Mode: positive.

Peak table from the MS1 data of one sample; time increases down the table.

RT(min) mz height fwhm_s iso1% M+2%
1.78 159.975 1.0e1 6 - -
1.79 147.072 4.1e0 4 - -
1.80 102.013 4.5e0 4 - -
1.81 101.057 6.6e0 5 - -
1.82 130.009 8.1e0 6 - -
1.83 114.968 1.1e1 2 - -
1.83 179.077 3.0e0 3 - -
1.84 199.974 3.0e0 4 - -
1.84 128.957 3.7e1 9 - -
1.84 113.024 1.1e1 3 - -
1.84 142.964 7.1e0 5 - -
1.87 130.971 4.8e1 17 - -
1.88 308.095 5.9e1 7 - -
1.89 199.946 1.1e1 2 - -
1.89 213.976 4.7e1 5 - -
1.89 365.116 1.5e1 5 - -
1.90 217.956 3.8e1 5 - -
1.91 102.084 3.0e0 4 - -
1.95 236.928 4.1e0 4 - -
1.99 149.954 8.1e0 3 - -
2.00 128.953 2.7e1 5 - -
2.00 110.026 9.1e0 6 - -
2.00 102.101 8.1e0 4 - -
2.01 111.025 2.9e1 7 - -
2.01 144.969 6.1e0 4 - -
2.02 113.964 3.0e1 14 - -
2.03 114.967 1.6e1 4 - -
2.03 112.022 7.1e0 3 - -
2.04 157.035 9.7e0 7 - -
2.05 149.962 9.1e0 5 - -
2.05 119.045 5.1e0 4 - -
2.06 147.043 8.1e0 5 - -
2.06 117.934 6.8e0 4 - -
2.06 130.971 6.1e1 4 - -
2.08 142.963 1.3e1 3 - -
2.08 171.995 1.0e1 5 - -
2.11 128.960 2.7e1 4 - -
2.11 202.967 1.5e1 5 - -
2.13 210.918 9.9e0 3 - -
2.14 119.050 5.7e0 4 - -
2.17 229.155 7.1e1 3 - -
2.17 156.966 9.6e0 5 - -
2.18 130.007 1.2e1 6 - -
2.18 236.940 9.1e0 3 - -
2.18 100.507 6.1e0 4 - -
2.18 117.935 6.1e0 6 - -
2.19 141.959 6.9e1 6 - -
2.20 113.967 3.5e1 15 - -
2.21 114.974 1.8e1 3 - -
2.22 139.979 1.1e1 5 - -
2.22 130.970 7.0e1 16 - -
2.25 110.020 1.4e1 4 - -
2.25 112.951 4.1e0 4 - -
2.26 193.933 8.1e0 8 - -
2.29 158.020 1.3e1 4 - -
2.30 151.949 4.8e0 4 - -
2.31 100.512 9.1e0 7 - -
2.31 101.046 8.1e0 6 - -
2.33 182.978 1.9e1 3 - -
2.34 110.023 1.1e1 3 - -
2.35 113.967 3.4e1 4 - -
2.38 171.998 1.2e1 3 - -
2.39 139.031 1.2e1 4 - -
2.41 111.028 3.8e1 6 - -
2.43 129.030 7.1e0 5 - -
2.45 113.964 3.1e1 6 - -
2.45 111.977 6.3e0 16 - -
2.46 141.961 7.7e1 12 - -
2.48 120.085 4.1e0 4 - -
2.51 113.969 3.3e1 5 - -
2.52 111.022 3.9e1 5 - -
2.53 114.970 8.7e0 5 - -
2.54 143.040 6.7e0 5 - -
2.55 139.035 1.3e1 4 - -
2.55 159.967 1.3e1 3 - -
2.56 186.959 4.6e1 5 - -
2.56 119.052 8.4e0 3 - -
2.59 100.503 5.1e0 5 - -
2.60 434.157 8.3e1 4 - -
2.60 130.970 8.0e1 11 - -
2.60 171.984 1.2e1 4 - -
2.60 112.030 8.1e0 5 - -
2.61 128.955 3.2e1 6 - -
2.61 102.023 8.1e0 4 - -
2.62 236.944 8.7e0 3 - -
2.63 155.974 4.1e0 4 - -
2.65 147.052 5.0e0 4 - -
2.66 119.059 6.1e0 3 - -
2.66 112.953 5.2e0 5 - -
2.69 113.965 3.4e1 10 - -
2.70 158.003 2.5e1 5 - -
2.71 143.043 7.8e0 3 - -
2.72 308.098 8.2e1 3 - -
2.73 130.972 7.5e1 3 - -
2.77 110.021 1.4e1 6 - -
2.77 111.023 4.9e1 16 - -
2.77 141.004 4.1e0 6 - -
2.77 115.956 3.0e0 5 - -
2.82 154.964 7.2e0 6 - -
2.82 111.529 3.0e0 5 - -
2.84 128.959 2.7e1 2 - -
2.87 202.963 1.3e1 6 - -
2.87 155.006 1.1e1 4 - -
2.88 139.018 1.5e1 5 - -
2.88 159.978 1.2e1 3 - -
2.90 130.968 6.9e1 12 - -
2.90 111.025 5.4e1 6 - -
2.90 157.037 1.0e1 2 - -
2.90 231.929 7.1e0 5 - -
2.93 129.055 7.1e0 6 - -
2.93 159.974 1.0e1 4 - -
2.94 158.016 2.4e1 3 - -
2.94 182.981 1.8e1 4 - -
2.94 112.005 7.3e0 5 - -
2.95 110.027 1.6e1 4 - -
2.97 173.015 4.1e0 5 - -
2.99 169.976 7.1e0 3 - -
2.99 113.968 4.1e1 10 - -
2.99 101.045 1.5e1 4 - -
3.00 158.005 2.7e1 9 - -
3.00 185.027 6.1e0 5 - -
3.02 186.962 4.9e1 7 14 -
3.04 128.952 2.8e1 5 - -
3.04 110.022 1.6e1 6 - -
3.04 156.981 9.5e0 4 - -
3.04 130.970 7.9e1 21 - -
3.04 111.024 5.0e1 3 - -
3.06 112.017 1.7e1 3 - -
3.07 149.944 1.4e1 4 - -
3.09 139.019 1.1e1 3 - -
3.10 155.000 1.1e1 10 - -
3.10 171.146 3.0e0 5 - -
3.11 115.970 6.1e0 3 - -
3.13 128.966 2.8e1 5 - -
3.13 157.032 4.1e0 3 - -
3.17 110.017 1.4e1 8 - -
3.17 139.971 7.4e0 4 - -
3.18 156.972 1.7e1 6 - -
3.18 187.958 6.1e0 4 - -
3.19 119.061 9.1e0 3 - -
3.20 100.515 1.4e1 5 - -
3.20 156.991 1.1e1 5 - -
3.23 483.042 4.5e1 3 - -
3.23 128.957 3.2e1 8 - -
3.23 129.032 8.1e0 4 - -
3.24 182.978 2.1e1 4 - -
3.27 130.972 6.7e1 6 - -
3.27 157.034 7.1e0 5 - -
3.28 159.971 1.8e1 5 - -
3.30 186.959 5.2e1 11 - -
3.30 143.043 8.1e0 4 - -
3.30 130.024 7.1e0 4 - -
3.31 100.504 1.1e1 5 - -
3.31 157.065 4.8e0 4 - -
3.37 110.020 2.3e1 12 - -
3.38 111.022 5.6e1 6 - -
3.39 112.019 1.9e1 7 - -
3.39 321.113 1.2e1 5 - -
3.40 141.956 4.4e1 5 - -
3.42 114.986 8.1e0 4 - -
3.43 147.049 1.8e1 7 - -
3.44 236.937 1.2e1 4 - -
3.46 128.953 2.8e1 3 - -
3.48 159.963 1.1e1 3 - -
3.48 100.511 1.3e1 3 - -
3.48 139.987 4.1e0 4 - -
3.49 149.953 1.3e1 3 - -
3.50 193.913 6.1e0 4 - -
3.51 129.048 6.1e0 4 - -
3.52 130.967 7.2e1 4 - -
3.52 172.000 1.9e1 10 - -
3.53 139.029 1.4e1 5 - -
3.54 117.934 7.8e0 5 - -
3.55 157.046 8.1e0 3 - -
3.56 128.949 2.9e1 6 - -
3.56 144.995 3.0e0 5 - -
3.57 159.960 1.6e1 4 - -
3.57 143.961 9.1e0 4 - -
3.57 112.954 5.1e0 8 - -
3.58 158.010 3.1e1 4 - -
3.59 130.004 1.4e1 6 - -
3.60 437.172 1.1e1 5 - -
3.61 580.151 7.4e1 4 - -
3.64 111.979 7.3e0 3 - -
3.64 110.020 2.0e1 12 - -
3.64 102.015 1.5e1 6 - -
3.65 111.026 6.2e1 12 - -
3.66 449.113 4.8e1 4 - -
3.66 112.014 1.2e1 6 - -
3.66 143.039 9.1e0 3 - -
3.68 159.979 1.8e1 4 - -
3.70 139.977 1.1e1 4 - -
3.70 141.960 4.5e1 3 - -
3.70 112.001 9.1e0 5 - -
3.71 113.963 3.7e1 3 - -
3.72 201.016 7.1e0 6 - -
3.73 130.970 7.8e1 8 - -
3.73 112.520 5.1e0 7 - -
3.74 111.022 5.1e1 13 - -
3.75 102.101 6.1e0 6 - -
3.75 139.018 1.4e1 5 - -
3.76 101.047 8.0e0 4 - -
3.76 339.066 5.1e0 4 - -
3.77 171.996 2.0e1 5 - -
3.79 143.955 7.1e0 6 - -
3.81 112.017 2.9e1 6 - -
3.81 1183.285 7.5e1 4 - -
3.81 1215.253 4.8e1 2 - -
3.81 607.149 1.1e1 6 - -
3.82 608.103 5.9e1 3 - -
3.83 172.003 1.4e1 4 - -
3.86 169.977 1.6e1 10 - -
3.86 680.058 3.8e1 4 - -
3.86 681.084 2.2e1 3 - -
3.86 112.012 2.1e1 3 - -
3.89 330.550 3.1e1 3 - -
3.91 145.931 1.2e1 7 - -
3.92 612.844 4.4e1 4 - -
3.93 637.136 2.1e1 4 - -
3.94 612.553 5.4e1 2 - -
3.94 628.139 1.8e1 3 - -
3.97 111.020 6.1e1 6 - -
3.99 130.970 6.7e1 6 - -
4.01 186.962 6.3e1 11 - -
4.03 112.022 1.8e1 5 - -
4.03 145.936 1.3e1 4 - -
4.05 158.006 2.4e1 3 - -
4.05 111.523 1.1e1 6 - -
4.05 114.990 6.1e0 5 - -
4.08 117.937 7.1e0 4 - -
4.08 171.999 1.5e1 10 - -
4.08 139.022 1.4e1 5 - -
4.09 145.954 1.0e1 4 - -
4.10 169.981 1.3e1 5 - -
4.14 151.044 2.3e1 3 - -
4.14 145.924 8.7e0 4 - -
4.15 186.962 6.3e1 4 - -
4.15 113.961 2.6e1 5 - -
4.15 668.031 6.1e0 6 - -
4.16 331.063 2.4e1 3 - -
4.16 102.097 6.1e0 6 - -
4.17 157.998 2.3e1 6 - -
4.19 142.981 4.1e0 4 - -
4.20 375.130 5.1e1 2 - -
4.20 159.099 3.3e1 3 - -
4.20 149.966 8.1e0 4 - -
4.23 186.957 5.5e1 5 - -
4.23 170.005 7.1e0 6 - -
4.24 110.022 2.1e1 8 - -
4.24 140.975 5.1e0 3 - -
4.25 111.020 7.4e1 7 - -
4.25 112.018 2.3e1 6 - -
4.26 111.023 8.0e1 24 - -
4.26 100.509 8.8e0 5 - -
4.27 156.978 1.2e1 5 - -
4.30 111.983 6.1e0 3 - -
4.31 154.992 1.8e1 6 - -
4.31 101.044 6.3e0 6 - -
4.33 172.005 1.7e1 7 - -
4.33 102.088 8.1e0 6 - -
4.35 186.963 6.4e1 8 - -
4.35 112.029 1.4e1 4 - -
4.35 100.511 1.1e1 4 - -
4.38 111.021 5.8e1 4 - -
4.39 811.113 4.6e1 4 - -
4.40 128.956 3.0e1 4 - -
4.40 536.283 1.3e1 3 - -
4.42 1273.306 4.7e1 3 - -
4.43 663.199 1.7e1 3 - -
4.43 102.020 1.4e1 5 - -
4.46 101.045 5.9e0 4 - -
4.47 141.961 4.8e1 8 - -
4.53 119.054 9.0e0 6 - -
4.56 113.961 3.6e1 6 - -
4.57 159.967 1.6e1 4 - -
4.58 193.929 1.2e1 2 - -
4.59 758.200 4.4e1 3 - -
4.59 158.008 2.9e1 6 - -
4.61 154.989 2.3e1 3 - -
4.62 130.970 8.4e1 37 - -
4.62 187.990 4.4e0 5 - -
4.63 141.961 5.7e1 6 - -
4.63 158.003 2.8e1 5 - -
4.64 100.510 1.3e1 4 - -
4.65 129.039 1.1e1 2 - -
4.66 505.191 3.6e1 3 - -
4.66 101.045 1.0e1 5 - -
4.67 156.967 1.9e1 7 - -
4.68 130.972 8.0e1 2 - -
4.70 128.955 3.2e1 7 - -
4.71 208.947 9.1e0 5 - -
4.74 111.023 8.5e1 21 - -
4.74 140.008 4.1e0 3 - -
4.75 141.963 5.4e1 8 - -
4.75 100.519 5.1e0 4 - -
4.76 117.935 7.1e0 5 - -
4.77 130.972 8.6e1 3 - -
4.77 113.967 4.0e1 8 - -
4.77 577.156 3.0e1 4 - -
4.77 156.963 1.9e1 3 - -
4.79 112.014 2.6e1 4 - -
4.79 111.983 1.5e1 12 - -
4.79 102.011 1.0e1 3 - -
4.81 159.971 1.8e1 7 - -
4.81 139.027 1.3e1 7 - -
4.85 156.967 1.5e1 5 - -
4.85 856.152 3.6e1 2 - -
4.86 805.239 3.2e1 5 - -
4.86 149.951 9.1e0 8 - -
4.87 332.082 3.5e1 4 - -
4.87 843.144 1.0e1 5 - -
4.89 413.061 6.2e1 3 - -
4.89 774.938 2.7e1 2 - -
4.90 100.515 1.0e1 5 - -
4.90 143.058 5.8e0 4 - -
4.91 186.963 6.5e1 4 - -
4.92 113.967 4.3e1 7 - -
4.92 201.008 1.5e1 3 - -
4.92 169.981 1.0e1 7 - -
4.95 141.961 6.8e1 6 - -
4.95 110.019 3.3e1 6 - -
4.95 115.975 7.1e0 6 - -
4.96 111.022 8.7e1 13 - -
4.96 100.507 1.4e1 7 - -
5.01 186.959 6.2e1 4 - -
5.01 236.950 1.0e1 2 - -
5.03 130.967 7.2e1 2 - -
5.04 102.026 1.1e1 3 - -
5.04 189.099 7.4e0 4 - -
5.04 129.033 6.1e0 7 - -
5.07 101.044 7.1e0 3 - -
5.08 128.958 3.4e1 8 - -
5.09 110.019 3.0e1 9 - -
5.09 145.943 9.0e0 6 - -
5.11 603.225 4.1e0 4 - -
5.12 141.966 4.8e1 9 - -
5.12 184.987 2.1e1 7 - -
5.12 143.968 9.3e0 3 - -
5.13 141.960 4.7e1 5 - -
5.15 801.232 6.9e1 3 - -
5.15 113.964 5.0e1 9 - -
5.15 199.991 1.2e1 5 - -
5.17 186.962 7.6e1 7 - -
5.17 193.926 9.0e0 4 - -
5.17 143.038 6.1e0 3 - -
5.18 639.221 1.9e1 4 - -
5.18 169.983 1.3e1 3 - -
5.19 800.239 1.4e1 4 - -
5.19 117.937 1.0e1 3 - -
5.20 128.953 3.7e1 5 - -
5.22 156.968 2.2e1 4 - -
5.23 140.955 6.1e0 4 - -
5.24 102.090 8.1e0 4 - -
5.25 143.966 1.1e1 4 - -
5.26 113.966 3.3e1 5 - -
5.26 155.014 7.7e0 4 - -
5.27 159.967 2.4e1 3 - -
5.28 102.015 1.4e1 8 - -
5.29 130.005 1.1e1 4 - -
5.29 877.169 9.1e0 3 - -
5.30 101.054 1.5e1 4 - -
5.34 110.016 3.0e1 5 - -
5.34 143.957 1.5e1 3 - -
5.34 112.960 8.4e0 5 - -
5.36 145.936 1.7e1 4 - -
5.39 182.993 2.1e1 4 - -
5.40 113.966 3.9e1 4 - -
5.42 110.021 4.2e1 8 - -
5.42 128.961 3.9e1 6 - -
5.42 156.972 3.1e1 7 - -
5.42 100.511 1.9e1 7 - -
5.42 139.976 8.2e0 3 - -
5.43 128.949 2.9e1 4 - -
5.43 113.018 8.1e0 4 - -
5.44 142.965 1.5e1 3 - -
5.46 112.014 3.9e1 4 - -
5.47 111.517 1.2e1 6 - -
5.48 159.962 2.3e1 3 - -
5.50 101.044 8.5e0 9 - -
5.53 186.957 7.0e1 9 - -
5.53 764.210 4.1e0 4 - -
5.54 141.959 4.6e1 9 - -
5.54 771.212 2.0e1 4 - -
5.54 111.984 1.0e1 7 - -
5.55 141.965 5.4e1 6 - -
5.55 119.054 1.0e1 5 - -
5.61 114.977 8.7e0 4 - -
5.62 158.004 3.8e1 3 - -
5.63 186.961 7.6e1 4 - -
5.63 110.021 3.2e1 9 - -
5.63 171.998 2.6e1 6 - -
5.64 720.228 2.3e1 4 - -
5.65 241.865 1.3e1 3 - -
5.67 112.527 6.1e0 7 - -
5.67 144.980 5.7e0 5 - -
5.67 773.271 3.0e0 5 - -
5.67 137.063 3.0e0 4 - -
5.67 139.019 2.1e1 6 - -
5.67 145.956 8.1e0 5 - -
5.69 141.959 4.6e1 5 - -
